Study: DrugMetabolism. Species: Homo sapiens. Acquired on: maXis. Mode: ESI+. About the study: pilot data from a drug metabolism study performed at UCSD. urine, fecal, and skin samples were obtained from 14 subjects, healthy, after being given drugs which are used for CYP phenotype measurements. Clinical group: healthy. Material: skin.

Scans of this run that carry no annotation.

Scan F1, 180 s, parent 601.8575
mass/charge = 87.0385, 89.0552, 133.0846, 155.0956, 175.0970, 177.1103, 199.1256, 221.1416, 243.1508, 265.1604, 283.1581, 365.1353, 599.3665, 601.8621
abundance = 20, 59, 91, 19, 25, 100, 23, 71, 21, 19, 18, 28, 17, 20

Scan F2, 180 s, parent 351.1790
mass/charge = 149.0564, 183.1321, 211.1460, 235.0935, 236.1004, 242.1085, 277.1064, 293.1357, 319.1442, 331.1599, 332.2382, 349.1608, 349.2008, 351.1770
abundance = 5, 5, 4, 46, 5, 5, 7, 22, 5, 9, 5, 18, 31, 100

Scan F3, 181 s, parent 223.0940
mass/charge = 105.0668, 109.0637, 119.0865, 132.0245, 133.1014, 145.0971, 147.0379, 148.0516, 160.9725, 161.1311, 200.9691, 207.1369, 209.8202, 223.0936
abundance = 9, 7, 16, 9, 11, 9, 11, 9, 9, 9, 7, 22, 7, 100

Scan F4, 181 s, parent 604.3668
mass/charge = 89.0546, 133.0799, 155.0987, 177.1127, 199.1225, 221.1390, 265.1620, 277.1062, 289.1053, 337.1043, 351.1744, 365.1368, 601.3163, 601.8617
abundance = 95, 96, 61, 98, 50, 76, 53, 100, 43, 53, 34, 47, 35, 34

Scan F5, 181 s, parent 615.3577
mass/charge = 133.0824, 166.0896, 175.0944, 177.1099, 188.1053, 221.1371, 276.1577, 277.1078, 283.1697, 305.1409, 417.1541, 612.3293, 613.3322, 615.3549
abundance = 100, 38, 22, 24, 23, 23, 21, 19, 24, 42, 21, 40, 46, 28

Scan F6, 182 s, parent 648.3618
mass/charge = 89.0553, 124.0784, 133.0836, 155.0947, 166.0889, 177.1100, 199.1249, 305.1365, 337.1029, 645.3583, 645.8531, 645.8854, 646.3924, 648.3627
abundance = 14, 6, 13, 5, 5, 14, 6, 6, 19, 5, 5, 7, 5, 100

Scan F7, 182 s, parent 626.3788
mass/charge = 89.0556, 133.0834, 146.0929, 155.0977, 177.1110, 199.1251, 221.1380, 243.1502, 265.1683, 477.9897, 541.0098, 622.0359, 623.0323, 624.0347
abundance = 16, 16, 6, 6, 15, 4, 4, 5, 4, 5, 7, 7, 100, 26

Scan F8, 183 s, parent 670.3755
mass/charge = 89.0555, 133.0836, 155.0988, 166.0892, 177.1119, 188.1013, 210.1153, 221.1362, 659.3874, 659.8825, 667.3596, 667.8959, 668.3914, 670.3751
abundance = 4, 7, 3, 3, 6, 2, 7, 3, 5, 3, 5, 14, 6, 100

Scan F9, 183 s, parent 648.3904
mass/charge = 89.0567, 102.0649, 124.0791, 133.0840, 177.1107, 199.1234, 221.1383, 243.1466, 337.1037, 338.1070, 351.1806, 365.1960, 637.3748, 645.8777
abundance = 28, 21, 11, 100, 62, 15, 43, 21, 94, 14, 13, 14, 12, 26

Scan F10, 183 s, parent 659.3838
mass/charge = 89.0564, 133.0836, 144.0755, 177.1099, 181.0477, 182.0503, 188.1030, 199.0618, 210.1146, 221.1372, 232.1324, 254.1439, 335.1855, 343.1039
abundance = 23, 41, 21, 23, 100, 19, 11, 18, 11, 13, 12, 15, 10, 37

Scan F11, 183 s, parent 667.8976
mass/charge = 87.0404, 89.0569, 102.0632, 124.0807, 133.0831, 155.0982, 166.0895, 175.0953, 177.1127, 199.1243, 221.1375, 243.1571, 265.1601, 667.8949
abundance = 27, 93, 33, 46, 100, 39, 37, 28, 86, 28, 45, 24, 29, 81

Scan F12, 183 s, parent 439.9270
mass/charge = 80.0493, 89.0557, 124.0763, 133.0848, 155.1007, 166.0913, 177.1122, 193.1121, 221.1356, 232.1312, 233.0781, 356.1836, 437.2509, 438.2483
abundance = 13, 26, 11, 56, 13, 11, 23, 10, 14, 19, 42, 11, 100, 58
